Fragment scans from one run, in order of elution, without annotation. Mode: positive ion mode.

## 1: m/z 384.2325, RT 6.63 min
- BIG PEAKS: 103.033
- MID-SIZE PEAKS: 99.087 / 104.037 / 105.026 / 285.278 / 288.994 / 297.052 / 302.020 / 327.058
- SMALL PEAKS: 89.071 / 289.165 / 320.241 / 328.219

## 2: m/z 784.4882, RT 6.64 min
- BIG PEAKS: 784.487
- MID-SIZE PEAKS: 342.078 / 354.213 / 410.035 / 679.390 / 767.470 / 768.462
- SMALL PEAKS: 283.168 / 325.074 / 328.145 / 445.990 / 450.692 / 602.719 / 630.248

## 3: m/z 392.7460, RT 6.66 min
- BIG PEAKS: 103.034
- MID-SIZE PEAKS: 133.081 / 331.061 / 337.181 / 346.018 / 347.024 / 363.303
- SMALL PEAKS: 113.052 / 115.069 / 310.182 / 312.189 / 315.237 / 316.065 / 345.866

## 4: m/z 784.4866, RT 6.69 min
- BIG PEAKS: 784.488
- MID-SIZE PEAKS: 132.076 / 231.796 / 308.048 / 310.008 / 324.062 / 441.322 / 459.811 / 502.089 / 562.809 / 654.708 / 691.009 / 741.901 / 768.452

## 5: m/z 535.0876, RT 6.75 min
- BIG PEAKS: 350.108 / 535.092
- MID-SIZE PEAKS: 123.020 / 143.080 / 297.058 / 333.081 / 341.051 / 359.056 / 360.051 / 361.045 / 394.100
- SMALL PEAKS: 115.047 / 304.141 / 340.077

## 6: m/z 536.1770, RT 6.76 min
- BIG PEAKS: 350.115
- MID-SIZE PEAKS: 123.024 / 297.063 / 359.058 / 361.065 / 376.084 / 394.110
- SMALL PEAKS: 115.047 / 143.083 / 333.091 / 351.106 / 358.084 / 358.151 / 360.066

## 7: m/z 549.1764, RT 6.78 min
- BIG PEAKS: 103.038 / 374.065
- MID-SIZE PEAKS: 104.038 / 279.854 / 313.042 / 344.871 / 374.290 / 375.128 / 376.053 / 376.154 / 439.233 / 459.909 / 531.261 / 532.279

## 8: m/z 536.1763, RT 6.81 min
- BIG PEAKS: 350.116
- MID-SIZE PEAKS: 143.080 / 333.085 / 351.115 / 394.107
- SMALL PEAKS: 103.042 / 106.065 / 114.034 / 123.021 / 297.059 / 298.048 / 304.115 / 359.067 / 361.058

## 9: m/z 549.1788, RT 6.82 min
- BIG PEAKS: 103.043 / 264.083 / 272.054 / 302.035 / 323.159 / 331.918 / 341.167 / 368.821 / 374.074 / 398.790 / 416.156 / 454.885 / 470.920 / 515.923

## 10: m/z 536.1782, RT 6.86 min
- BIG PEAKS: 350.114
- MID-SIZE PEAKS: 143.083 / 333.086 / 351.114 / 394.104
- SMALL PEAKS: 114.035 / 115.049 / 128.048 / 132.046 / 274.106 / 304.115 / 334.084 / 352.121 / 376.097

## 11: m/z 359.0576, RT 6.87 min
- BIG PEAKS: 359.055
- MID-SIZE PEAKS: 123.023
- SMALL PEAKS: 95.025 / 112.093 / 113.047 / 124.036 / 262.086 / 273.056 / 274.026 / 287.070 / 297.052 / 298.065 / 299.052 / 342.064

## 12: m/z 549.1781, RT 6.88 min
- BIG PEAKS: 374.070
- MID-SIZE PEAKS: 298.040 / 342.047 / 374.203 / 375.065 / 376.081 / 532.065 / 532.265
- SMALL PEAKS: 99.076 / 114.036 / 330.064 / 333.086 / 393.105 / 533.104

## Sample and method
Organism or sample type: Homo sapiens
MS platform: micrOTOF-Q II
Sample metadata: method: reverse phase C18, ESI positive, micrOTOF-Q II; extract: acetonitrile-methanol (1:1); clinical group: COVID-19 (SARS-CoV-2), hospitalized; material: blood
Project: Randomized clinical trial for the treatment of moderate to severe cases of the disease caused by the new coronavirus-2019 with chloroquine and placebo versus chloroquine and colchicine
Keywords: SARS-CoV-2, Covid-19, chloroquine, colchicine, CoronaMassKB
